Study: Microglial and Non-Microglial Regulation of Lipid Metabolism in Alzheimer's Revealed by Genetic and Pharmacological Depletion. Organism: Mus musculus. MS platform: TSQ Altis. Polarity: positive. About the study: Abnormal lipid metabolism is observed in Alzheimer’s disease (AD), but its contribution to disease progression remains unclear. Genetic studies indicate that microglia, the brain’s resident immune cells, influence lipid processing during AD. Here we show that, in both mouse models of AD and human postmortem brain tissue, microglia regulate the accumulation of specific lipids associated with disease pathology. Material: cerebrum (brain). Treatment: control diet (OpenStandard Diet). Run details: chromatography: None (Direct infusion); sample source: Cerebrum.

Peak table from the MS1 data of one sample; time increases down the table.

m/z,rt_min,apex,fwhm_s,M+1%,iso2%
900.9,5.16,3.2e5,273,-,-
906.3,5.16,3.2e5,11,-,-
952.2,5.16,2.7e5,252,-,-
685.6,5.17,5.6e5,13,-,-
667.4,5.17,4.3e5,27,-,-
676.3,5.17,3.7e5,252,-,-
942.9,5.17,3.4e5,32,-,-
953.6,5.17,3.3e5,281,73,-
655.8,5.17,3.3e5,12,-,-
621.9,5.17,3.3e5,6,-,-
623.8,5.17,3.2e5,8,-,-
937.5,5.17,3.0e5,37,-,-
965.8,5.17,3.0e5,269,-,-
890.6,5.17,2.9e5,268,-,-
707.5,5.18,5.2e5,316,-,-
708.4,5.18,5.2e5,276,-,-
914.9,5.18,4.3e5,267,-,-
668.4,5.18,3.9e5,52,-,-
825.5,5.18,3.5e5,29,-,-
864.5,5.18,3.3e5,263,-,-
917.2,5.18,3.0e5,26,-,-
963.8,5.18,2.8e5,13,-,-
969.8,5.18,2.7e5,259,-,-
670.0,5.20,5.0e5,10,-,-
633.9,5.20,4.5e5,5,-,-
716.5,5.20,4.3e5,261,-,-
850.6,5.20,4.3e5,282,-,-
885.6,5.20,3.4e5,260,-,-
869.1,5.20,3.1e5,5,-,-
875.6,5.20,3.0e5,255,-,-
904.7,5.20,2.8e5,37,-,-
932.9,5.20,2.7e5,278,-,-
902.0,5.20,2.7e5,10,-,-
895.6,5.20,2.7e5,254,-,-
617.3,5.21,6.2e5,21,-,-
647.4,5.21,4.6e5,15,-,-
913.2,5.21,3.7e5,10,-,-
721.2,5.21,3.5e5,7,-,-
881.7,5.21,3.3e5,38,-,-
703.9,5.21,3.1e5,9,-,-
928.0,5.21,2.9e5,14,-,-
960.4,5.21,2.7e5,22,-,-
750.6,5.22,6.5e5,264,-,-
733.5,5.22,5.0e5,262,-,-
854.6,5.22,4.9e5,315,-,-
718.5,5.22,4.3e5,257,-,-
636.7,5.22,4.3e5,12,-,-
688.9,5.22,4.2e5,8,-,-
698.2,5.22,4.0e5,6,-,-
652.4,5.22,3.5e5,20,-,-
845.9,5.22,3.2e5,4,-,-
876.2,5.22,3.0e5,22,-,-
887.5,5.22,3.0e5,270,-,-
870.2,5.22,2.9e5,10,-,-
967.2,5.22,2.8e5,18,95,-
758.6,5.24,9.5e5,345,-,-
608.9,5.24,4.5e5,6,-,-
831.3,5.24,4.3e5,5,-,-
610.3,5.24,4.2e5,259,-,-
847.2,5.24,3.8e5,7,-,-
639.1,5.24,3.6e5,7,-,-
889.6,5.24,3.2e5,34,-,-
715.9,5.24,3.2e5,7,-,-
878.9,5.24,3.1e5,258,-,-
828.2,5.24,3.0e5,13,-,-
917.8,5.24,2.9e5,12,-,-
810.8,5.25,7.0e5,5,-,-
715.6,5.25,5.7e5,272,-,-
677.6,5.25,4.8e5,266,-,-
621.0,5.25,4.7e5,5,-,-
606.2,5.25,4.1e5,6,-,-
644.9,5.25,3.6e5,11,-,-
612.6,5.25,3.6e5,10,-,-
824.9,5.25,3.0e5,10,-,-
869.5,5.25,3.0e5,259,-,-
895.0,5.25,2.9e5,20,-,-
893.3,5.25,2.8e5,260,-,-
998.7,5.25,2.7e5,20,-,-
780.3,5.26,1.1e6,6,-,-
746.5,5.26,6.4e5,286,-,-
719.2,5.26,4.6e5,10,-,-
629.9,5.26,4.2e5,22,-,-
715.1,5.26,3.4e5,11,-,-
605.0,5.26,3.3e5,6,-,-
881.0,5.26,3.1e5,18,-,-
995.9,5.26,3.1e5,265,-,-
889.0,5.26,3.0e5,15,-,-
939.4,5.26,3.0e5,18,-,-
926.5,5.26,2.9e5,15,-,-
657.4,5.28,5.1e5,265,-,-
829.3,5.28,4.9e5,8,-,-
854.1,5.28,3.5e5,5,-,-
844.2,5.28,3.3e5,16,-,-
918.8,5.28,3.2e5,270,-,-
898.1,5.28,3.0e5,15,-,-
921.9,5.28,3.0e5,13,-,-
896.0,5.28,2.9e5,260,-,-
920.3,5.28,2.8e5,6,-,-
988.7,5.28,2.8e5,31,-,-
865.2,5.28,2.7e5,16,-,-
649.5,5.29,4.2e5,283,-,-
826.6,5.29,4.2e5,261,-,-
901.6,5.29,3.3e5,271,-,-
934.6,5.29,2.9e5,45,-,-
952.4,5.29,2.8e5,12,-,-
948.8,5.29,2.7e5,31,-,-
717.8,5.30,4.9e5,5,-,-
858.0,5.30,3.8e5,18,-,-
874.2,5.30,2.9e5,24,-,-
958.9,5.30,2.8e5,267,-,-
862.1,5.30,2.8e5,20,-,-
969.6,5.30,2.7e5,10,-,-
705.6,5.32,4.3e5,17,-,-
824.6,5.32,4.1e5,290,-,-
879.4,5.32,3.7e5,42,-,-
897.7,5.32,3.5e5,26,-,-
851.6,5.33,3.6e5,280,-,-
944.8,5.33,2.8e5,19,-,-
906.6,5.33,2.7e5,30,-,-
779.6,5.34,7.9e5,22,-,-
747.5,5.34,6.8e5,277,-,-
866.4,5.34,3.4e5,39,-,-
994.9,5.34,2.7e5,8,-,-
882.1,5.34,2.7e5,10,-,-
910.4,5.34,2.7e5,266,-,-
730.5,5.36,6.2e5,310,-,-
828.7,5.36,4.8e5,329,-,-
744.4,5.36,4.6e5,8,-,-
750.0,5.36,4.5e5,14,-,-
823.6,5.36,4.3e5,299,-,-
868.7,5.36,3.0e5,270,-,-
947.0,5.36,2.9e5,37,-,-
968.7,5.36,2.8e5,35,-,-
872.1,5.36,2.8e5,10,-,-
730.3,5.37,4.8e5,12,-,-
720.8,5.37,4.2e5,31,-,-
871.8,5.37,3.7e5,282,-,-
706.0,5.37,3.4e5,9,-,-
903.5,5.37,3.0e5,30,-,-
673.8,5.38,5.3e5,6,-,-
652.9,5.38,4.7e5,7,-,-
674.7,5.38,3.9e5,9,-,-
624.4,5.38,3.7e5,38,-,-
972.9,5.38,3.4e5,273,-,-
992.7,5.38,3.3e5,61,-,-
690.2,5.38,3.1e5,14,-,-
931.6,5.38,2.8e5,32,-,-
724.0,5.40,5.7e5,11,-,-
711.4,5.40,5.1e5,317,-,-
706.5,5.40,4.3e5,323,-,-
718.5,5.40,4.1e5,29,-,-
702.5,5.40,4.0e5,271,-,-
658.8,5.40,3.8e5,7,-,-
936.7,5.40,2.8e5,32,-,-
672.9,5.41,5.4e5,11,-,-
837.6,5.41,3.8e5,44,-,-
957.1,5.41,2.9e5,30,-,-
843.6,5.42,4.4e5,294,-,-
920.6,5.42,3.1e5,14,-,-
898.7,5.42,3.1e5,22,-,-
912.3,5.42,3.1e5,21,-,-
874.7,5.42,3.0e5,34,-,-
928.3,5.42,2.9e5,19,-,-
860.3,5.42,2.7e5,10,-,-
948.3,5.42,2.7e5,26,-,-
645.7,5.44,5.9e5,10,-,-
602.4,5.44,4.5e5,281,-,-
703.5,5.44,4.5e5,293,-,-
619.1,5.44,4.4e5,19,-,-
827.4,5.44,4.3e5,32,-,-
635.0,5.44,4.1e5,6,-,-
857.6,5.44,4.1e5,37,86,-
657.8,5.44,3.7e5,10,-,-
883.9,5.44,3.3e5,14,-,-
977.7,5.44,3.2e5,26,76,-
940.0,5.44,3.2e5,11,-,-
957.9,5.44,3.1e5,20,-,-
905.7,5.44,3.1e5,22,-,-
966.8,5.44,3.1e5,30,94,-
955.7,5.44,2.8e5,273,-,-
617.5,5.45,5.5e5,26,-,-
779.0,5.45,5.4e5,6,-,-
749.8,5.45,4.6e5,12,-,-
616.4,5.45,4.4e5,36,-,-
643.3,5.45,3.7e5,6,-,-
686.8,5.45,3.7e5,11,-,-
929.6,5.45,3.2e5,23,-,-
852.1,5.45,2.9e5,14,-,-
938.6,5.45,2.7e5,30,-,-
601.7,5.46,5.6e5,6,-,-
923.0,5.46,2.9e5,36,-,-
924.1,5.46,2.9e5,30,76,-
870.2,5.48,3.6e5,6,-,-
869.4,5.48,3.2e5,22,-,-
621.9,5.48,2.9e5,3,-,-
940.7,5.49,3.1e5,8,-,-
885.1,5.49,3.0e5,7,-,-
916.6,5.49,2.8e5,290,-,-
822.0,5.50,3.2e5,5,-,-
947.7,5.50,2.8e5,312,-,-
